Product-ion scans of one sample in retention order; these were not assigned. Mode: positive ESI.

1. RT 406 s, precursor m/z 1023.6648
m/z	intensità
104.1110	261
105.1159	19
184.0748	100
185.0772	15
438.2985	22
443.2520	20
480.3393	114
481.3418	22
485.2672	62
486.2661	14
494.3582	14
496.2838	13
496.3342	167
497.3407	101
498.3418	79
502.3257	290
503.3260	110
504.3324	21
518.3225	37
522.3530	274
523.3572	133
524.3544	46
525.3666	16
526.3683	17
538.3723	13
543.3289	16
544.3358	999
545.2606	19
545.3376	253
546.3448	83
547.3268	15
1017.6948	16
1018.7012	25
1019.7050	59
1020.6801	26
1023.6726	167

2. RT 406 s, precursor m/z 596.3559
m/z	intensità
104.1105	197
122.0642	347
123.0643	35
125.0051	34
140.0732	119
145.1042	20
155.0128	31
158.0818	313
159.0853	36
159.1194	25
176.0909	227
184.0742	999
186.0831	21
202.0314	34
208.0623	36
215.1387	27
218.1054	22
220.0369	247
227.1439	21
241.1942	32
276.0609	200
292.2967	31
319.2349	21
327.2955	23
337.2532	73
339.2838	60
340.2907	30
462.2636	128
463.2699	31
464.3222	23
480.2710	25
542.3156	145
543.3270	61
578.3651	35
579.3592	21
596.3613	53

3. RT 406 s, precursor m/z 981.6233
m/z	intensità
104.1107	313
105.1017	24
105.1188	28
159.1116	25
184.0743	101
268.1638	31
356.1971	41
365.3069	36
438.2916	58
443.2482	43
459.2542	31
478.3312	26
480.3402	160
481.3453	157
482.3434	80
485.2594	94
486.2634	60
489.2246	28
496.3346	282
497.3382	97
498.3485	93
502.3234	421
503.3220	108
504.3335	83
518.3175	149
519.3204	106
522.3512	539
523.3588	89
524.3669	59
525.3618	34
544.3372	999
545.3419	229
546.3504	86
552.3099	27
801.4193	25
978.6783	36

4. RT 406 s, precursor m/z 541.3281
m/z	intensità
86.1025	14
104.1110	326
146.9832	51
184.0747	24
240.1032	10
339.2854	35
441.2278	11
485.2604	999
486.2631	92
539.3173	18
541.3347	13

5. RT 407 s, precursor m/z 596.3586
m/z	intensità
98.0695	41
104.1101	178
105.1160	44
122.0632	562
125.0012	101
126.0252	50
140.0738	350
146.0607	41
146.9794	41
147.1176	40
155.0144	43
158.0816	518
159.0869	120
176.0922	235
177.0988	63
184.0751	999
185.0782	133
192.0669	49
202.0264	79
208.0623	65
220.0373	493
276.0604	316
292.3042	59
319.2407	71
320.2438	53
337.2542	150
338.2539	43
339.2894	134
462.2651	157
463.2665	94
524.3117	92
535.2804	60
536.2881	54
542.3254	253
543.3253	82
596.3657	94

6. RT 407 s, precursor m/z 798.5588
m/z	intensità
86.1019	18
104.1114	353
105.1127	16
141.0701	12
177.1096	13
184.0758	23
261.2129	12
263.1440	13
337.2643	16
339.2861	12
355.2637	85
356.2771	15
373.2702	64
374.2756	15
388.2047	13
389.2293	14
393.2487	12
394.0377	13
443.2511	436
444.2586	130
445.2380	14
445.2612	15
459.2532	30
480.3471	16
496.3269	12
502.3241	999
503.2666	16
503.3290	201
504.2678	15
504.3266	67
505.3402	18
506.2434	14
518.3124	18
544.3385	29
544.3816	13
545.3288	22

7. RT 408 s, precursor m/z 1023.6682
m/z	intensità
104.1106	264
184.0771	166
261.0415	37
266.1996	28
295.2373	31
313.2547	42
317.0635	29
411.3604	47
480.3442	210
485.2531	34
496.3366	237
497.3486	93
498.3419	44
502.3260	249
503.3265	74
505.3318	31
506.3380	31
510.3451	47
518.3004	74
519.3259	57
522.3565	246
523.3514	114
532.3329	43
542.3264	31
544.3348	999
545.3408	280
546.3514	116
547.3448	33
548.3784	33
587.3624	46
657.3478	29
726.5475	47
726.5905	42
728.4587	31
1013.4779	34
1023.6711	107

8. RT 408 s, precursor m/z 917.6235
m/z	intensità
104.1111	209
181.0272	49
184.0746	128
216.0616	32
227.0942	32
313.2785	31
322.0844	34
337.2617	35
339.2821	116
340.2902	48
438.2941	182
439.2968	50
443.2482	32
459.2467	36
462.2995	51
480.3414	999
481.3414	297
482.3527	39
483.3541	55
485.2613	181
486.2307	31
486.2644	87
487.2564	31
496.3338	89
502.3222	98
503.3255	42
518.3307	41
522.3607	87
523.3574	142
524.3632	43
544.3356	554
545.2831	34
545.3375	233
546.3369	54
618.3416	58
619.3569	55

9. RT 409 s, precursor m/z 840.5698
m/z	intensità
86.1000	21
104.1112	265
146.9849	10
184.0739	14
485.2599	278
486.2645	59
487.2613	19
518.3217	23
544.3345	999
545.3362	298
546.3394	53
547.3387	15

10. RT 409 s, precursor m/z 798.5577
m/z	intensità
104.1116	278
115.0719	26
180.0991	19
184.0780	158
192.0894	21
214.1293	28
216.1596	19
227.1727	20
243.1344	27
271.9774	19
292.1722	24
296.1059	22
297.1742	23
302.1511	23
351.1970	21
355.2729	72
370.1393	22
373.2694	43
393.2621	104
443.2486	284
444.2593	103
445.2312	24
445.2637	48
485.2600	40
486.2628	19
487.2702	21
489.3374	21
502.3223	999
503.3282	289
504.2805	20
504.3353	64
544.3307	56
545.3411	28
558.2558	25
651.4043	22
658.3474	22

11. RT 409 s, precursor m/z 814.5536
m/z	intensità
86.1011	29
104.1110	566
105.1077	45
123.1246	27
137.0634	27
184.0725	635
185.0757	51
192.0684	28
281.2016	28
284.1111	32
293.2127	42
298.1701	28
352.2173	28
355.2563	34
373.2738	38
374.1646	27
393.2428	38
407.1768	31
411.3501	33
443.2423	37
459.2457	457
460.2533	121
461.2612	30
485.2591	139
486.2578	67
496.3473	50
502.3168	62
503.3434	37
504.3527	63
518.3209	999
519.3234	340
520.3321	77
522.3668	28
544.3329	447
545.3378	170
546.3473	33

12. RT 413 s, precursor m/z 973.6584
m/z	intensità
104.1120	65
184.0739	63
310.3101	10
464.3141	70
465.3166	28
486.2973	15
488.3061	11
492.3401	28
496.3388	21
506.3584	57
507.2692	23
507.3634	40
508.2763	14
508.3767	104
509.3759	45
510.3539	999
511.3584	301
512.3614	44
518.3204	18
532.3383	46
533.3410	11
544.3317	18
570.3481	12

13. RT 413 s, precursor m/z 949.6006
m/z	intensità
104.1104	202
173.0225	73
184.0774	179
297.2503	40
308.2886	40
310.3006	72
313.2634	42
393.1944	40
438.2950	44
443.2528	83
446.2930	48
461.2474	48
464.2586	53
464.3079	999
465.3173	356
466.3176	54
480.3522	42
481.3060	59
482.3564	42
486.2918	563
487.2995	198
496.3323	141
497.3386	51
508.2876	46
510.3588	422
511.3514	132
512.3239	41
518.3211	345
519.3259	44
523.3580	42
528.3368	57
530.3127	54
530.3488	69
532.3434	125
533.3143	47
544.3447	80

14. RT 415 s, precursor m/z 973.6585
m/z	intensità
95.0934	32
104.1117	227
184.0745	45
290.1298	28
313.2822	48
327.2830	31
365.3021	51
464.3091	199
465.3166	59
469.2802	30
473.2561	32
480.3458	41
485.2602	34
486.3013	46
496.3290	56
506.2662	33
506.3545	662
507.2655	39
507.3621	155
508.3717	205
509.3756	39
510.3549	999
511.2816	35
511.3561	316
512.3723	42
518.3198	32
522.3511	40
528.3403	74
529.3388	41
530.3622	54
532.3316	81
544.3351	267
545.3403	138
548.3712	116
570.3566	130
571.3534	34

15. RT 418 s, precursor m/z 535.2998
m/z	intensità
80.0527	35
95.0884	37
98.9907	39
104.1111	113
105.1155	48
110.1100	36
111.0464	41
128.1105	78
146.9859	85
149.1326	60
152.0150	36
155.0098	75
163.1126	41
167.1087	42
175.1526	70
184.0741	999
185.0810	45
195.0038	193
195.0835	34
198.1522	35
201.0914	35
201.1649	37
234.0757	36
240.0970	54
241.1024	38
241.1808	33
289.1158	37
289.1802	37
316.1515	33
327.2781	84
328.2879	69
339.2893	82
363.2863	137
445.1967	36
473.2662	181
474.2727	120

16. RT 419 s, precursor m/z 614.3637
m/z	intensità
87.0504	67
104.1133	79
122.0670	198
133.0860	60
140.0720	115
158.0835	461
175.1467	84
176.0915	237
189.1617	65
192.0633	122
194.0997	109
202.0887	69
208.0562	74
214.0478	107
220.0347	101
229.1565	87
241.2007	69
276.0609	110
287.0243	59
294.0759	82
317.2038	189
319.2293	75
321.2389	73
327.1730	110
337.2568	212
339.2875	151
341.2580	80
341.3055	999
342.3085	328
443.2476	60
462.2652	649
463.2651	139
464.2718	103
480.2740	135
542.3249	86
560.3477	74

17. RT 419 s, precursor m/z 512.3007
m/z	intensità
83.0908	10
95.0885	15
98.9860	40
104.1096	148
105.1136	15
107.0895	13
125.0039	40
135.1193	15
140.0674	11
149.1284	13
155.0128	43
184.0739	999
185.0753	82
186.0756	14
258.1118	13
327.2899	49
328.2932	11
339.2852	117
340.2950	29
492.3370	13
510.3195	11
510.3698	19

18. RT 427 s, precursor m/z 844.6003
m/z	intensità
86.0986	33
146.9839	124
184.0753	39
189.1274	35
189.1650	36
203.1595	31
293.1172	33
297.1230	43
298.2634	33
314.1632	40
341.3050	268
347.2508	33
367.1672	42
371.2991	30
391.3448	34
395.2935	35
409.3383	31
441.2244	39
465.2339	40
487.2022	55
487.2781	438
488.2865	259
489.2892	36
499.2830	31
518.3179	44
526.3062	49
533.3603	43
544.3363	43
545.3439	36
546.2493	32
546.3500	999
547.3564	305
548.3568	48
549.3304	35
591.4617	31
810.4657	31

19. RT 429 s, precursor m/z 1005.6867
m/z	intensità
104.1109	18
167.1110	13
173.0227	19
184.0741	559
185.0742	34
198.0489	15
216.0631	22
310.3134	19
341.3029	263
342.3098	87
421.2666	15
422.2705	18
461.2611	25
464.2372	18
464.3121	104
465.3243	29
482.3216	538
483.3309	166
484.3274	26
498.3199	14
504.3059	82
505.3136	15
508.2946	17
522.3516	183
523.2891	14
523.3599	73
524.3698	999
525.2990	28
525.3698	261
526.2862	195
526.3724	36
527.2884	28
527.3912	16
528.3019	17
546.3475	41
596.3688	15

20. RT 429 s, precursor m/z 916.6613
m/z	intensità
121.1046	61
173.0206	46
178.0875	79
184.0782	44
209.0744	45
216.0601	186
302.1009	55
339.2933	127
340.2957	46
341.3028	823
342.3098	81
343.3086	45
344.3018	50
421.2657	54
438.2951	75
464.3099	230
465.3167	99
482.2272	48
482.2734	69
482.3220	999
483.3293	146
484.3390	60
501.3249	55
504.3051	144
505.3057	45
510.3432	73
512.3445	53
515.2257	51
546.3668	44
914.5209	53

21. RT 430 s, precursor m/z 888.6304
m/z	intensità
216.0638	29
310.3081	19
311.3141	13
341.3026	428
342.3069	85
343.3082	20
421.2676	40
422.2703	16
464.3119	215
465.3180	53
482.3224	999
483.2777	22
483.3263	238
484.3278	49

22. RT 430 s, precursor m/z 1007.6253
m/z	intensità
104.1120	31
155.0126	28
184.0736	275
193.0629	18
198.0524	27
216.0644	13
267.2634	16
339.2888	13
341.3033	314
342.3051	70
421.2696	33
422.2646	20
464.3125	120
465.3222	47
478.3359	16
482.3213	999
483.3240	200
484.3259	66
504.3055	63
505.3015	14
508.3083	35
522.3515	74
523.3566	65
524.3694	456
524.4625	13
525.3764	178
526.2241	13
526.2917	203
526.3747	31
527.2197	17
527.2893	54
528.3414	15
529.3445	18
583.3387	16
598.3668	13
603.3353	16

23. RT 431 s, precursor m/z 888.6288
m/z	intensità
104.1113	13
184.0701	15
216.0671	62
310.3075	46
339.2899	10
341.3028	490
342.3060	113
343.3089	19
371.2944	13
421.2723	64
464.3104	271
465.3166	73
480.3417	16
482.3229	999
483.3257	261
484.3335	53
546.3513	61
547.3671	17
628.5292	11

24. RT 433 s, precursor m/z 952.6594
m/z	intensità
104.1114	139
105.1170	12
123.1228	11
133.0901	11
184.0755	11
217.1445	15
244.1296	11
257.2455	12
480.2663	11
487.2807	75
488.3056	11
489.2814	13
506.3562	12
524.3759	72
525.3751	24
541.3624	11
546.3508	999
547.3536	334
548.3126	24
548.3630	53
572.3873	11

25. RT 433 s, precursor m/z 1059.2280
m/z	intensità
104.1086	67
117.0921	18
333.1400	18
482.3179	25
523.7293	19
524.3680	999
525.3085	19
525.3693	326
526.3831	52
527.3055	17
527.3778	38
537.3972	18
546.2724	37
546.3513	739
547.3530	260
548.3470	43
549.3685	22
628.4719	22
792.6126	20
1047.4410	22
1047.7347	501
1048.7354	225
1049.7524	96
1050.7450	36
1051.7295	17
1057.6493	18

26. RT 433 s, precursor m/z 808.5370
m/z	intensità
104.1112	138
135.0794	22
184.0751	161
239.1494	24
403.2367	20
482.3199	26
487.2732	62
506.3627	22
524.3683	110
525.3725	32
526.3238	19
526.3641	20
546.3498	999
546.4853	20
547.3553	330
548.3581	82
549.3668	27
627.4849	21
806.5619	29

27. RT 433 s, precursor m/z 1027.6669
m/z	intensità
86.1011	23
104.1119	76
105.1167	30
173.1337	22
184.0723	117
299.2635	25
487.2718	100
488.2767	27
504.2948	27
506.3674	40
523.3774	23
524.3657	319
525.3685	101
526.3868	30
546.2479	25
546.3506	999
547.3540	272
548.2964	39
548.3658	70
549.2932	22
549.3732	28
550.3517	27
550.3874	29
1005.6432	21

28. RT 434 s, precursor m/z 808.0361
m/z	intensità
104.1119	297
125.0077	23
184.0762	478
185.0690	23
316.1889	24
342.3171	35
371.2852	26
430.3012	26
487.2779	170
488.2780	60
524.3676	153
525.3734	48
546.3507	999
547.3577	239
548.3234	23
548.3622	87
549.3666	37
805.5143	23

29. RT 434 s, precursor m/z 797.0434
m/z	intensità
104.1120	263
133.0759	32
133.0913	31
145.0632	28
161.1202	24
184.0714	53
233.1695	27
253.1486	25
275.0597	24
385.3540	28
419.1760	25
487.2719	71
508.3707	24
524.1938	25
524.3066	50
524.3696	988
525.3001	24
525.3742	237
526.3839	62
527.3843	29
546.2828	26
546.3519	999
547.3488	251
548.3481	92
549.3566	23
776.4350	24
794.4589	26

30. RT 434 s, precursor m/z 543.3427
m/z	intensità
86.1020	14
104.1113	426
146.9843	49
341.3047	36
443.2487	11
487.2771	999
488.2794	95

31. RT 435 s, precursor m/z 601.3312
m/z	intensità
98.9931	42
109.0325	59
122.0644	161
127.0419	46
142.0900	39
155.0099	144
158.0817	225
159.1169	37
176.0899	61
184.0740	433
205.1393	52
220.0341	91
221.0387	61
227.1229	47
243.0345	39
260.2024	42
261.0395	42
265.1033	44
276.0607	57
277.2110	44
280.2082	36
310.0331	42
330.1371	42
339.3000	42
341.3031	999
342.2581	49
342.3122	158
343.3110	56
375.9604	36
397.2396	36
443.2206	36
487.2915	37
544.3445	81
545.3281	78
583.3683	41

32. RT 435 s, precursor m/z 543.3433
m/z	intensità
86.1019	23
104.1113	385
146.9854	43
341.3060	27
487.2780	999
488.2809	100
541.3346	10

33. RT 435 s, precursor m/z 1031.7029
m/z	intensità
104.1100	70
105.1114	22
133.0864	10
184.0734	70
341.2856	11
341.3104	18
367.3149	34
368.3241	18
422.2845	12
487.2736	19
488.2892	13
490.3262	19
504.2969	28
505.3095	17
506.3074	10
506.3677	57
508.3321	95
509.3256	30
524.2694	16
524.3697	999
525.3737	346
526.2208	13
526.3186	17
526.3760	35
527.3660	12
529.3105	10
531.1447	13
546.2138	11
546.3483	423
547.2812	12
547.3493	142
548.2949	13
548.3555	31
551.3203	13

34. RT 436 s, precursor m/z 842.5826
m/z	intensità
98.9930	16
104.1117	190
143.1001	19
146.9818	23
184.0773	34
187.1113	22
197.0746	14
203.1029	17
205.1513	14
341.3000	29
390.1809	13
439.3343	15
486.0761	15
487.2791	266
488.2025	17
488.2897	55
490.2699	15
509.2988	13
524.3676	54
546.2367	14
546.3509	999
547.2670	13
547.3541	334
548.3048	16
548.3561	46
549.3386	16

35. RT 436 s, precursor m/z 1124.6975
m/z	intensità
104.1097	37
106.0584	25
177.1105	23
189.1171	27
246.1406	23
341.3016	85
421.2608	30
482.3297	24
508.2955	35
524.3692	999
525.3680	322
526.3152	239
526.3832	110
527.3069	89
527.3618	22
542.2466	32
544.3385	25
546.3515	311
547.3576	60
598.3653	28
600.4085	28

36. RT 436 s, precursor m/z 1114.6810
m/z	intensità
104.1112	110
184.0664	65
233.0961	49
301.1517	150
302.1583	45
303.1833	43
341.3106	60
397.2728	39
430.2014	39
447.3196	40
487.2784	45
497.2738	41
506.3453	39
507.1943	46
508.3031	45
524.2886	50
524.3681	999
525.3766	228
544.3350	42
546.2669	42
546.3549	424
547.3520	172
549.2905	54
563.3211	38
591.2985	43
592.3255	47
630.3196	47
658.3469	41
1017.5976	40

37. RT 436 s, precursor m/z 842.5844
m/z	intensità
104.1118	233
105.1171	23
184.0794	14
465.2347	11
487.2771	229
488.2768	44
489.2861	25
524.3680	10
544.3323	18
546.3511	999
547.3527	268
548.2955	12
548.3531	69
549.3470	14

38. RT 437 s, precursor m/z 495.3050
m/z	intensità
95.0932	64
98.9887	132
104.1117	160
109.1047	63
110.1067	38
111.0487	31
114.0925	30
116.9958	38
125.0076	41
126.0268	32
133.0904	34
135.1247	34
145.1075	33
155.0128	522
156.9686	36
161.0986	57
173.0249	50
173.1181	33
177.1277	60
181.1514	32
184.0721	999
185.0808	66
189.1284	28
211.0368	30
233.1534	29
241.2055	32
258.1060	28
275.1579	31
284.2474	37
342.3214	32
495.3088	45

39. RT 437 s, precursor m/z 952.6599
m/z	intensità
86.0987	13
104.1104	147
146.9852	10
152.0712	16
159.1392	13
184.0763	20
208.0003	11
235.1498	11
325.2679	10
341.2993	18
342.3034	15
455.2914	10
462.2579	11
464.3087	12
476.2639	13
487.2792	54
488.2802	34
508.3058	11
524.3715	59
526.2983	13
546.3501	999
547.3530	289
548.2935	25
548.3569	51
549.3499	37
552.3019	12
572.3702	11

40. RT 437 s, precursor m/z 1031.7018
m/z	intensità
104.1090	46
105.1143	26
184.0766	70
233.1774	28
326.1379	30
341.2952	80
367.3139	33
421.2702	25
487.2672	86
490.3330	45
504.3289	25
505.3034	46
508.3042	32
508.3526	115
509.3426	44
510.3562	45
524.3700	999
525.3693	235
526.3134	53
526.3776	48
540.3039	23
543.2579	28
546.3542	454
547.3562	191
548.2929	127
549.3020	36
561.2794	25
570.2786	26
659.2631	24
974.7957	27

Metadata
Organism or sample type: Mus musculus
Acquired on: maXis 4G
Study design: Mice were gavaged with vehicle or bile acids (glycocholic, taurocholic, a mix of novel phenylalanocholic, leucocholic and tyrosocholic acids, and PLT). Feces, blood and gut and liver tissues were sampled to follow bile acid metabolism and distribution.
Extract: methanol-water (7:3)
Treatment: taurocholic acid gavage
Material: colon
Dataset: Bile acids gavage experiment
